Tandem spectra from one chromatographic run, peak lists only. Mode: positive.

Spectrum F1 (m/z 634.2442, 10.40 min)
strong (>30%): 634.2459 566.1777 565.1718 550.1531 405.2432 313.1435
medium (5-30%): 591.2856 551.1550 243.1018 243.0633

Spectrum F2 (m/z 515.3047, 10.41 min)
strong (>30%): 250.1584
medium (5-30%): 515.3049 471.2518 266.1486 259.0953 251.1611 235.1331 234.1256 220.1097 208.1124

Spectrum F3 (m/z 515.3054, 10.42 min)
strong (>30%): 250.1578
medium (5-30%): 471.2473 268.1717 259.0953 252.1730 251.1610 235.1348 234.1264 220.1107
weak (<5%): 236.1376

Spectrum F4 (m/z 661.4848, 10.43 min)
strong (>30%): 661.4867 381.2043
medium (5-30%): 404.1891 403.1949 382.2128 313.1443 308.1588 257.0824 229.0842 226.1228

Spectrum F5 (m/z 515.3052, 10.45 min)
strong (>30%): 250.1595
medium (5-30%): 515.3051 266.1563 260.1036 259.0955 251.1623 236.1422 235.1336 234.1266 220.1156

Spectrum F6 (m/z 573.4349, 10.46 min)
strong (>30%): 573.4331
medium (5-30%): 381.2060 349.1410 345.2393 243.1718 81.0299
weak (<5%): 571.3375 571.2936 327.1617 217.1212

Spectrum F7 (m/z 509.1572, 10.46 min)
strong (>30%): 507.1812 281.0795 251.0708
medium (5-30%): 507.3991 313.1326 299.0860 282.0836 269.0806 253.0777 189.1616

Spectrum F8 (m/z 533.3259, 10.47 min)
strong (>30%): 313.1428
medium (5-30%): 533.3269 531.3068 314.1459 271.0964 259.0959 257.0797 252.1733 250.1535 229.0878

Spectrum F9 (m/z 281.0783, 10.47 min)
strong (>30%): 281.0798
medium (5-30%): 265.2599 229.0889 193.0801 181.0873 167.1450 167.0696 163.1438 117.0030 115.0750

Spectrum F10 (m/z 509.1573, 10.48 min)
strong (>30%): 281.0783 251.0675
medium (5-30%): 507.1845 299.0893 282.0785 269.0779 252.0720 234.1285 161.1292 131.0862

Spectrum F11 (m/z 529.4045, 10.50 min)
strong (>30%): 529.4083
medium (5-30%): 313.1422
weak (<5%): 393.2610 314.1427 266.1521 259.0987 257.0805 215.0350 113.0598 95.0826

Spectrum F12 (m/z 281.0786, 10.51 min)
strong (>30%): 281.0800
medium (5-30%): 279.1902 265.2491 258.1745 216.9643 153.0725 125.1354 122.0944 95.0873 81.0701

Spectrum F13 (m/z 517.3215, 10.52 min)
strong (>30%): 250.1592
medium (5-30%): 259.0963 251.1622 236.1385 235.1336 234.1264 220.1110
weak (<5%): 517.3161 221.1133

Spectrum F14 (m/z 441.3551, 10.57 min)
strong (>30%): 441.3555 439.2509
weak (<5%): 425.3691 408.3668 407.3678 147.1179 133.1008 123.0403 121.0986 95.0881

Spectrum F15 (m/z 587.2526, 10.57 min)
strong (>30%): 587.2504 338.1017 233.0813 121.0278
medium (5-30%): 339.1078 327.1618 310.1026 234.1272 233.1173 115.0718

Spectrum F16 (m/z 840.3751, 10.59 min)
strong (>30%): 840.3739 823.3611 822.3583 755.3098 754.3000 403.1849
medium (5-30%): 585.4167 579.3052 430.1661 404.1917

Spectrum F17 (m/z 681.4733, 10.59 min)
strong (>30%): 368.1489 302.1015 287.0773
medium (5-30%): 681.4696 614.2396 381.2099 354.1309 354.0982 303.1052 258.0769

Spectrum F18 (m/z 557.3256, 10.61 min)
strong (>30%): 557.3271 381.2068
medium (5-30%): 555.2940 554.2959 382.2099 339.1585 327.1586 325.1430 250.1606
weak (<5%): 269.0812

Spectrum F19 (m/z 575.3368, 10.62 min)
strong (>30%): 575.3385
medium (5-30%): 403.1898 395.1830 379.1937 367.1896 349.1413 345.2446 327.1588 311.1276 299.1626

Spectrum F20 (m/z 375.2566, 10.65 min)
strong (>30%): 143.0155
medium (5-30%): 329.2148 207.0703 189.0572 144.0177 115.0205 89.0025

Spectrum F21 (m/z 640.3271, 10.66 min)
strong (>30%): 640.3295 397.2532 396.2549 203.0694 166.0494
medium (5-30%): 252.1737 175.0376 167.0515 150.0546 121.0273

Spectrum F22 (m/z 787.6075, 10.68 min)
strong (>30%): 405.2975
medium (5-30%): 539.3163 527.3690 463.3505 406.3018 403.1884 229.0836
weak (<5%): 557.3189 407.3022 250.1594

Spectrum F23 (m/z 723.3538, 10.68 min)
strong (>30%): 381.2061
medium (5-30%): 721.4732 463.3530 405.2966 382.2088 343.1520 339.1584 325.1418 313.1417 259.0974

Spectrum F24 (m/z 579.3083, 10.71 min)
strong (>30%): 579.3087
medium (5-30%): 265.0836
weak (<5%): 349.1435 337.2140 266.0867

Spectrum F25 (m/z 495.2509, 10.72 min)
strong (>30%): 495.2526
medium (5-30%): 336.1255 335.1232
weak (<5%): 493.3509 433.3289 267.0999 265.0842 251.0695 250.1587 229.0838

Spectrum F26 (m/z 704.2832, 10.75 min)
strong (>30%): 704.2839 403.1881
medium (5-30%): 702.4018 443.3237 404.1904 368.1520 324.0888 123.1177
weak (<5%): 325.0873 149.1290

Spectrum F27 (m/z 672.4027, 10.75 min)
strong (>30%): 431.3141 430.3109
medium (5-30%): 672.4039 670.2974 349.1432 346.2143 310.1069 159.1153 119.0835
weak (<5%): 432.3148

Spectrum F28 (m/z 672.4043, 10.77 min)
strong (>30%): 431.3139 430.3096
medium (5-30%): 672.4050 432.3199 349.1403 346.2153 328.2043 177.1268 119.0846

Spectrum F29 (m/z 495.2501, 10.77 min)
strong (>30%): 495.2484
medium (5-30%): 336.1298 335.1238 252.1751
weak (<5%): 493.3204 285.1154 267.1055 259.0990 251.0654 207.0665

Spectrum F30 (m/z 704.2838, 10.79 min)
strong (>30%): 704.2894 702.4073 702.3531 575.5078 403.1953 381.2033 327.1192 313.1429 285.1088 259.0948

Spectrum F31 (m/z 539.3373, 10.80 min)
strong (>30%): 496.2554 495.2505 335.1250 121.0277
medium (5-30%): 497.2556 336.1275 282.0804 281.0773 189.0915 122.0294

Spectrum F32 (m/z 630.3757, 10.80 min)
strong (>30%): 509.3422 508.3420 436.3198
medium (5-30%): 423.2359 403.1824 381.2021 313.1371 257.0818 233.0778 197.0846

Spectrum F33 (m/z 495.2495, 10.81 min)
strong (>30%): 495.2499
medium (5-30%): 336.1289 335.1244

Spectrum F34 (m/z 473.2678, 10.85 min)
strong (>30%): 471.2504 313.1425
medium (5-30%): 473.2669 417.2055 335.1212 314.1478 271.0941 259.0944 257.0808 203.0339

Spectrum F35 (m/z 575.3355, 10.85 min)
strong (>30%): 381.2052
medium (5-30%): 575.3351 382.2078 353.2100 349.1410 339.1582 325.1411 313.1451 265.0797
weak (<5%): 283.0950

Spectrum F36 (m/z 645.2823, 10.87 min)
strong (>30%): 645.2838 265.0825
medium (5-30%): 403.1875 335.1230 334.1126 266.0835
weak (<5%): 624.3954 581.2006 404.1875 203.0319

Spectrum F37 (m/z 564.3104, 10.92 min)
strong (>30%): 382.2124 381.2049
medium (5-30%): 564.3109 339.1584 325.1453 313.1413 283.0959 258.1844 244.0979 241.0845

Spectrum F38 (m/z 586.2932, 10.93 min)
strong (>30%): 586.2969 327.1603
medium (5-30%): 583.3232 404.1914 403.1883 313.1391 259.0959 257.0794 240.0761 203.0340

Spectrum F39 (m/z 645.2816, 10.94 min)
strong (>30%): 645.2827
medium (5-30%): 403.1856 265.0823
weak (<5%): 642.9207 642.4210 589.2213 405.1931 404.1896 266.0827

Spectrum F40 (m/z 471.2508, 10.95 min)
strong (>30%): 471.2518 313.1438
medium (5-30%): 417.2081 335.1240 314.1478 271.0967 259.0953 257.0804
weak (<5%): 217.0475 215.0335

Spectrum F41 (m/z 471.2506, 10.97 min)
strong (>30%): 471.2512
medium (5-30%): 335.1248 313.1424
weak (<5%): 469.2680 336.1280 271.0939 257.0791 245.0797 243.0706 161.1323

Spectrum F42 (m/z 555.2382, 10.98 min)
strong (>30%): 555.2382 381.2054 313.1418 257.0813 251.0675 245.0796
medium (5-30%): 487.1781 314.1432 271.0949 252.0713

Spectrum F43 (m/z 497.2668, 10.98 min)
strong (>30%): 497.2672 495.2507 335.1244
medium (5-30%): 442.2398 410.2653 336.1315 300.1699 250.1618 243.0617 181.0832

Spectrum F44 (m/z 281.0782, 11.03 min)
strong (>30%): 281.0796
medium (5-30%): 240.0645 220.0709 151.1488 151.0800 149.1349 135.0808 133.0987 128.0654 111.0777

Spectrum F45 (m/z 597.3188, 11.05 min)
strong (>30%): 597.3202 403.1881
medium (5-30%): 405.1931 404.1920

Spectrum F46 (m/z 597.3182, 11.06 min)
strong (>30%): 597.3187 403.1871
medium (5-30%): 404.1914

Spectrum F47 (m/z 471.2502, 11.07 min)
strong (>30%): 471.2495
medium (5-30%): 313.1415 257.0797
weak (<5%): 469.4233 335.1213 314.1470 271.0956 259.0978 243.0650 217.0462

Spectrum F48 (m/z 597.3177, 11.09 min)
strong (>30%): 597.3174 403.1893
medium (5-30%): 595.4143 594.4186 594.2858 404.1935 391.2415 390.2333 381.2015 271.1318

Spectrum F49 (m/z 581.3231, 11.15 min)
strong (>30%): 581.3233
medium (5-30%): 265.0833
weak (<5%): 579.2031 403.1844 350.1431 339.2255 266.0878 259.1003

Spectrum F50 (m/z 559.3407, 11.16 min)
strong (>30%): 559.3411 542.3328 541.3301 279.1015
medium (5-30%): 317.1165 305.1155 255.1023 203.0344 189.0538 177.0545

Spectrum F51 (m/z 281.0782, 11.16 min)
strong (>30%): 281.0773
medium (5-30%): 265.2585 264.1458 256.9639 253.1118 196.1205 184.1707 163.1480 153.1219 81.0698

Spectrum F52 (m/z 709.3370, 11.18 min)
strong (>30%): 709.3344 381.2041 380.1987 365.1735
medium (5-30%): 641.2687 379.1900 366.1764 351.1572 337.1774 313.1431

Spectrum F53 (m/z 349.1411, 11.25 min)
strong (>30%): 349.1400
weak (<5%): 347.2985 312.1269 311.1244 247.9765 243.0610 227.0655 215.0573 214.0683 107.0842

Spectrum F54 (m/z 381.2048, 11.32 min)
strong (>30%): 381.2069 313.1437
medium (5-30%): 325.1474 314.1441 271.0946 257.0837 229.0491 215.0342 187.0380
weak (<5%): 185.0624

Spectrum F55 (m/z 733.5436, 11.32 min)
strong (>30%): 733.5432
weak (<5%): 731.5342 418.2368 381.2055 349.1414 306.2750 304.2668 259.0940 250.1559 229.0812

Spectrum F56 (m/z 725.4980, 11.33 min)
strong (>30%): 725.5006 708.4855 707.4855
medium (5-30%): 723.5046 722.4791 709.4828 599.4982 598.4932 597.4826 469.2708

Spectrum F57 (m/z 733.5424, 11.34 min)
strong (>30%): 733.5462
medium (5-30%): 731.4001 418.2293
weak (<5%): 512.2742 474.3268 444.2165 335.1229 252.1699 224.1436 175.1103

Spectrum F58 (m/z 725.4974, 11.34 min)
strong (>30%): 725.4993 707.4866
medium (5-30%): 722.3362 708.4827 600.5016 599.5045 597.4863 495.2930 469.2699 235.1302

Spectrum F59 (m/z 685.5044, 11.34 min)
strong (>30%): 685.4990 683.3058 229.0877
medium (5-30%): 682.5032 682.2971 667.4944 381.2018 313.1466 175.1458 135.1174

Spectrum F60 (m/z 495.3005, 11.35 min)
strong (>30%): 495.3001
weak (<5%): 493.3187 492.3463 355.2623 336.1283 335.1268 267.0963 265.0894 250.1588 179.0673

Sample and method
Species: Citrus sinensis
Mass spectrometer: maXis 4G
Study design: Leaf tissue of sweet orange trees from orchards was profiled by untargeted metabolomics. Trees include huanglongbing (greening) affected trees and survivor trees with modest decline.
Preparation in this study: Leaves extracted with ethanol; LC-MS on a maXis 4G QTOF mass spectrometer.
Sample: extract: ethanol; material: leaf; method: maXis 4G LC-MS
Study: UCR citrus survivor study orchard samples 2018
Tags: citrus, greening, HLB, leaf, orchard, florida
